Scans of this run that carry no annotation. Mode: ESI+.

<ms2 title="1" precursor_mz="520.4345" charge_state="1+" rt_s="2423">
<mz_array>184.0596 215.0786 297.1637 307.2327 335.2379 391.3958 423.2502 437.0684 447.4326 461.2851 462.4991 463.3145 475.4566 476.3607 477.4044 479.1569 485.6526 502.5287 503.5126 504.3825 505.1824 512.7960</mz_array>
<intensity_array>5 5 5 5 6 7 12 5 8 11 9 25 14 32 7 9 9 9 100 39 5 9</intensity_array>
</ms2>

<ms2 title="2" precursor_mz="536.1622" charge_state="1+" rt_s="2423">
<mz_array>147.0648 149.0442 167.0546 221.0833 223.0624 225.0417 239.0938 281.0499 299.0605 326.9642 341.0162 344.9749 355.0679 359.0271 415.0349 503.1036</mz_array>
<intensity_array>3 56 13 11 9 4 6 71 100 5 10 24 3 16 45 2</intensity_array>
</ms2>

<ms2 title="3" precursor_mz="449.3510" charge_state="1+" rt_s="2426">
<mz_array>85.0937 86.1142 99.0321 100.0796 141.0549 142.0714 143.1349 148.9757 150.0546 150.9923 243.0256 289.1058 290.1223 291.1085 307.2150 308.1267 309.1452 389.1697 393.1106 431.2731 433.1235</mz_array>
<intensity_array>17 11 15 10 58 52 12 7 5 2 3 37 98 100 3 16 24 2 4 14 3</intensity_array>
</ms2>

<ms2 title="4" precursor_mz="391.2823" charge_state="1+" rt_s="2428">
<mz_array>113.0913 148.9872 166.9755 261.0124 279.0981 373.2440</mz_array>
<intensity_array>31 100 22 26 97 5</intensity_array>
</ms2>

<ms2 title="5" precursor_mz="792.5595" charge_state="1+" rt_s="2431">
<mz_array>184.0691 199.0035 437.2733 463.3061 465.2624 575.5556 600.5931 605.6581 606.5984 607.6241 651.5599 729.2671 747.5679 774.6691 775.6982 792.5654</mz_array>
<intensity_array>2 2 22 6 2 74 3 13 19 100 22 3 2 8 5 6</intensity_array>
</ms2>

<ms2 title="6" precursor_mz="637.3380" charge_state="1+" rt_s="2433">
<mz_array>281.1153 311.1287 319.0297 337.2176 353.2010 367.2154 375.1256 385.2156 417.1613 431.1780 432.0885 581.3020</mz_array>
<intensity_array>3 4 2 4 7 13 41 4 4 100 3 6</intensity_array>
</ms2>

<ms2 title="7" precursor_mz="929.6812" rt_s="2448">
<mz_array>287.0151 288.0716 469.4543 483.3219 618.2383 624.6774 625.2941 626.6007 684.6918 687.4919 767.6968 783.7526 793.8439 799.6173 818.5955 844.5835 855.5721 869.5590 870.4854 872.0000 900.1182 911.7396</mz_array>
<intensity_array>100 16 24 25 12 12 14 10 16 12 17 10 19 12 18 68 9 33 9 11 12 14</intensity_array>
</ms2>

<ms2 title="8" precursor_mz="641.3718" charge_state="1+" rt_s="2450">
<mz_array>195.0213 351.2944 354.3653 368.4534 409.3015 447.4653 456.4491 483.4844 517.5521 543.6991 565.4374 567.5561 577.5219 578.5737 581.6255 582.9495 583.6045 595.7224 596.5925 606.4387 623.3516 624.4817</mz_array>
<intensity_array>100 4 4 5 3 5 15 7 11 6 6 6 4 10 8 4 7 6 5 5 24 13</intensity_array>
</ms2>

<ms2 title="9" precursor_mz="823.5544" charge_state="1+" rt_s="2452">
<mz_array>184.0180 222.0422 305.9866 341.3329 385.3955 624.6123 628.9958 630.0745 638.6518 682.7567 722.5603 726.6500 737.5188 763.6661 764.6840 765.6515 778.8462 780.8077 787.6383 804.7819 805.6780 806.5850</mz_array>
<intensity_array>25 42 42 14 17 16 16 10 49 13 13 15 11 22 43 17 15 12 18 11 100 18</intensity_array>
</ms2>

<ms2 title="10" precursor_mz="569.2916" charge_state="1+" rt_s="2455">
<mz_array>401.1051 457.1673 513.2291</mz_array>
<intensity_array>18 100 13</intensity_array>
</ms2>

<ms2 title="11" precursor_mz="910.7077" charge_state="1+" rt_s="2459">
<mz_array>282.1426 283.1028 589.3726 628.5610 629.4351 650.5145 651.6704 693.4329 700.4880 701.3876 724.8756 725.7020 816.6572 823.5347 824.6871 831.3589 850.6567 851.5583 852.6781 874.5859 892.7206 893.6868</mz_array>
<intensity_array>9 31 9 31 9 100 10 14 17 13 10 30 8 41 10 9 52 25 33 14 51 32</intensity_array>
</ms2>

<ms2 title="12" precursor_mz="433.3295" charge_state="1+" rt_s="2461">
<mz_array>99.1374 127.0483 141.0352 148.9794 208.8809 210.9348 239.0673 275.0483 289.0665 293.1951 307.2281 313.3174 318.9940 320.9225 322.8899 345.1177 370.2213 373.2692 388.3076 397.3932 415.4066 416.2808</mz_array>
<intensity_array>17 62 62 19 3 5 3 99 100 36 24 3 5 37 30 3 3 2 3 3 20 5</intensity_array>
</ms2>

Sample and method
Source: Mus musculus
Mass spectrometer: LTQ Orbitrap Velos Pro
Study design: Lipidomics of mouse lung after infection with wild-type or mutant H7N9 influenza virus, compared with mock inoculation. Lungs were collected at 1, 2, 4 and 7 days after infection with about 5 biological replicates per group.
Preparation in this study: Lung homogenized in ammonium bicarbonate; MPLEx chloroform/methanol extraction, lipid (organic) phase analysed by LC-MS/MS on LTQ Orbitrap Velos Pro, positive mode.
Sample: material: lung; method: lipidomics LC-MS/MS positive mode, LTQ Orbitrap Velos Pro; time: 2 days
Dataset: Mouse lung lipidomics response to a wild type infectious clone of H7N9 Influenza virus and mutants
